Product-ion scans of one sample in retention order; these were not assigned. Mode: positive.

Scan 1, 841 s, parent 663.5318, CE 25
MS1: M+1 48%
262.2523:11 263.2556:8 439.2025:21 495.2649:100 551.3273:73 607.3907:40

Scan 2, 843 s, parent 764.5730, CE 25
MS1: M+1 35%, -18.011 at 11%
95.0857:4 102.1279:100 623.5026:54

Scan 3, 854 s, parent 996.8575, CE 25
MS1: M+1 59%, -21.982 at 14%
102.1279:100

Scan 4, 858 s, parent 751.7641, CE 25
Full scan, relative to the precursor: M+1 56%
102.1279:100 264.2679:4

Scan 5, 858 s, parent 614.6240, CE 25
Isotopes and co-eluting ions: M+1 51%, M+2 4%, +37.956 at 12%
264.2676:100 614.6221:7

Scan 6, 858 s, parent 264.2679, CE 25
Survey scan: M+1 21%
82.0655:2 264.2680:100

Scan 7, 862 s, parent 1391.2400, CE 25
672.6251:100 741.5989:69

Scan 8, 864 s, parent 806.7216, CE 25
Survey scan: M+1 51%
86.0969:4 88.1125:50 184.0730:100 547.4722:5 575.5024:13

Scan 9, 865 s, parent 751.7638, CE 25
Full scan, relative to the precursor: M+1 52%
88.1124:7 102.1279:100 264.2677:5

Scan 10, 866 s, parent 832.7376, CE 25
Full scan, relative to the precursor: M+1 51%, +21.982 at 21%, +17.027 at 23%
88.1124:100 184.0729:33 397.3816:8 573.4857:25 601.5183:8 649.5147:4

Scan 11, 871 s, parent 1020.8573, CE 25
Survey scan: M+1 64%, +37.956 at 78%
102.1280:100

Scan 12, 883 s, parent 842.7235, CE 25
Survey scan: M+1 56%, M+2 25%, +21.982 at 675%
81.0703:100 95.0860:99 109.1011:87 121.1008:63 123.1171:70 184.0732:82 197.0796:72 301.2061:77 301.2458:93 545.4490:81

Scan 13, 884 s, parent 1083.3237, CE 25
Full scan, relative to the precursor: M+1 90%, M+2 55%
121.9758:20 239.0942:21 301.2328:100 328.2594:19 355.0696:22 546.2165:17 625.9088:21 724.4632:23 760.8400:19 1018.5184:21

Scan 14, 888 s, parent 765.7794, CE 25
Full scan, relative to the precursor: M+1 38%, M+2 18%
102.1279:100 103.1314:5 577.5080:5 578.5125:8 624.5060:16

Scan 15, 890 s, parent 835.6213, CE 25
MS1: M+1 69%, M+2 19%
86.0968:6 102.1280:4 184.0730:100 185.0763:12 577.5162:9 578.5210:21 835.6204:12

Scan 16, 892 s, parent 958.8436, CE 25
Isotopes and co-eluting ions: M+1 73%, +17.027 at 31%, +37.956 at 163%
88.1124:100 102.1280:5

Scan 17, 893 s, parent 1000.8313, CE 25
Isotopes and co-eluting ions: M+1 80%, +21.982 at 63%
88.1124:5 102.1279:100 103.1313:5

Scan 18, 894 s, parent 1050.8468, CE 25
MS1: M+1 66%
102.1279:100

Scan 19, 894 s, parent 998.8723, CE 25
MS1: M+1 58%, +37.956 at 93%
102.1279:100

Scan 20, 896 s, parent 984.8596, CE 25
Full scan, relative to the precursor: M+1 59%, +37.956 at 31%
88.1125:100

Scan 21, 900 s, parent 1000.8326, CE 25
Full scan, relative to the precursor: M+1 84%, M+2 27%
102.1280:100

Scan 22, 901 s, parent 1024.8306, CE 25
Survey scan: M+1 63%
88.1122:5 102.1280:100

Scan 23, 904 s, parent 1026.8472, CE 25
102.1279:100

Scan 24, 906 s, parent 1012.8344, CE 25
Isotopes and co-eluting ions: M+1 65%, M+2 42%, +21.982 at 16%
88.1124:100

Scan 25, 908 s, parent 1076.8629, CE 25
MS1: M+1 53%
102.1279:100

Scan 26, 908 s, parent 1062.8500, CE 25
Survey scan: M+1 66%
88.1125:100

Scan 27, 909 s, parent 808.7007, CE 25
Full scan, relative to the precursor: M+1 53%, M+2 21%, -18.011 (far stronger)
81.0704:4 95.0859:6 184.0731:24 577.5177:100

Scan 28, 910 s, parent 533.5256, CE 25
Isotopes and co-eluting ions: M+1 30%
533.3352:1 533.3729:1 533.5254:100 533.6763:1 533.7172:1

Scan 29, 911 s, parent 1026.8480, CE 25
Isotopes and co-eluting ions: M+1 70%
102.1279:100

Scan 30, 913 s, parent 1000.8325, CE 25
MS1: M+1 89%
102.1279:100

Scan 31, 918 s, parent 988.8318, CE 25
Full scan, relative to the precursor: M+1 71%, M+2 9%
88.1124:100 599.5024:7

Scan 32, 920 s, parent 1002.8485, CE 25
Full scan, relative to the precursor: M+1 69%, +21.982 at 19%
102.1280:100

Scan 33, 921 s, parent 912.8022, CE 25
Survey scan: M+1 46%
88.1125:100 575.5024:8 599.5029:11

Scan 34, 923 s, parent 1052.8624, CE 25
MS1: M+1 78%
102.1280:100

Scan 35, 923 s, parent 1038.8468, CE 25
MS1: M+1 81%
88.1125:100

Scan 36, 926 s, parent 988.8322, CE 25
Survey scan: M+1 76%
88.1125:100

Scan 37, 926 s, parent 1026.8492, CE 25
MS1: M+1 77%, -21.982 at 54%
102.1280:100

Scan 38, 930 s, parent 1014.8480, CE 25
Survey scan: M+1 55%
88.1125:100

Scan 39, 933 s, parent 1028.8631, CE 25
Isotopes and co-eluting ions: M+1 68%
102.1280:100

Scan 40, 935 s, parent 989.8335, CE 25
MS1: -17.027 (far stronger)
88.1125:100 89.1157:9

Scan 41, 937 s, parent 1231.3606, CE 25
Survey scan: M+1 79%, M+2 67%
82.0249:69 89.0821:72 102.1278:98 110.9386:88 142.9267:83 359.0246:100 445.1748:87 510.1630:80 588.2009:90

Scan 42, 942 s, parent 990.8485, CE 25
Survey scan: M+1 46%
88.1125:100 102.1280:18

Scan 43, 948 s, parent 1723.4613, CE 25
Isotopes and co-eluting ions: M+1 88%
81.0704:10 95.0859:10 109.1014:6 263.2365:9 547.4708:7 548.4747:6 573.4864:100 575.5020:9 576.5059:8 599.5026:62

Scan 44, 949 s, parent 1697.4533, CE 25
81.0703:10 95.0858:9 109.1013:6 263.2364:10 545.4558:6 547.4709:55 573.4862:100 575.5010:6 599.5023:78 853.7262:6

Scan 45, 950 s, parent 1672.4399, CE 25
81.0704:20 95.0858:20 545.4563:20 547.4713:87 548.4747:44 573.4864:100 574.4901:49 575.5012:19 599.5027:85 600.5062:46

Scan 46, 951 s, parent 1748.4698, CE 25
81.0704:29 95.0858:29 109.1014:18 549.4863:25 573.4863:100 574.4894:51 575.5023:42 576.5056:22 599.5023:86 600.5063:46

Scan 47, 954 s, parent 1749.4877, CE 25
81.0704:9 95.0859:10 109.1014:7 263.2363:8 573.4866:27 575.5022:19 597.4871:20 599.5022:100 601.5177:12 879.7419:7

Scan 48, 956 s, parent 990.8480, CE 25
88.1124:100

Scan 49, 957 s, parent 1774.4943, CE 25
81.0703:15 95.0858:18 109.1013:10 573.4866:21 575.5021:100 576.5053:50 597.4863:17 623.5029:16 647.5026:19 648.5057:12

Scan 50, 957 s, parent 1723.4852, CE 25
81.0703:18 95.0858:20 261.2210:16 571.4706:17 573.4862:74 575.5023:100 576.5068:12 597.4870:75 599.5027:58 601.5182:23

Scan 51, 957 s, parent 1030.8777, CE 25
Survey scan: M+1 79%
102.1279:100

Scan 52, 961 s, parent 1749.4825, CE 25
81.0702:21 95.0857:23 243.2101:15 261.2202:16 573.4859:37 575.5016:65 577.5173:19 597.4863:76 599.5020:100 601.5176:62

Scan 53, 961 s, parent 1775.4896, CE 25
81.0703:24 95.0857:23 573.4853:22 575.5013:58 576.5051:32 597.4866:50 599.5017:100 601.5175:62 623.5008:18 625.5165:21

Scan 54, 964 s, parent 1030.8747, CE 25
102.1280:100

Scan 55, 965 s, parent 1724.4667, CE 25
549.4867:100 550.4901:46 571.4707:36 573.4858:35 575.5023:99 576.5057:50 577.5179:59 597.4873:62 598.4910:35 599.5036:44

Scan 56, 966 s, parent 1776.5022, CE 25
81.0704:15 95.0859:17 203.1791:21 287.2363:17 313.2741:16 337.2727:16 575.5023:100 576.5057:48 599.5028:22 623.5028:21

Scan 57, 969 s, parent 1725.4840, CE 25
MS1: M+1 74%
81.0703:15 95.0859:15 203.1792:17 337.2729:16 547.4713:28 549.4864:23 575.5024:100 601.5185:65 623.5027:28 625.5188:16

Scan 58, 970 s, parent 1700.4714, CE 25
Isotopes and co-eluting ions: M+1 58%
81.0703:15 203.1791:16 313.2733:18 547.4714:27 549.4863:20 575.5023:100 576.5057:53 577.5178:28 599.5021:18 623.5029:24

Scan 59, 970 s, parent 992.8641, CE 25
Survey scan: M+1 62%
88.1125:100 603.5341:15

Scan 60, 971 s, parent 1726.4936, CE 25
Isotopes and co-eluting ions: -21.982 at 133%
81.0703:13 95.0859:14 263.2365:10 549.4856:9 573.4865:93 575.5021:94 576.5057:13 577.5150:10 599.5023:10 601.5179:100

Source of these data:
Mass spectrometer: Thermo Q Exactive Plus Orbitrap
Sample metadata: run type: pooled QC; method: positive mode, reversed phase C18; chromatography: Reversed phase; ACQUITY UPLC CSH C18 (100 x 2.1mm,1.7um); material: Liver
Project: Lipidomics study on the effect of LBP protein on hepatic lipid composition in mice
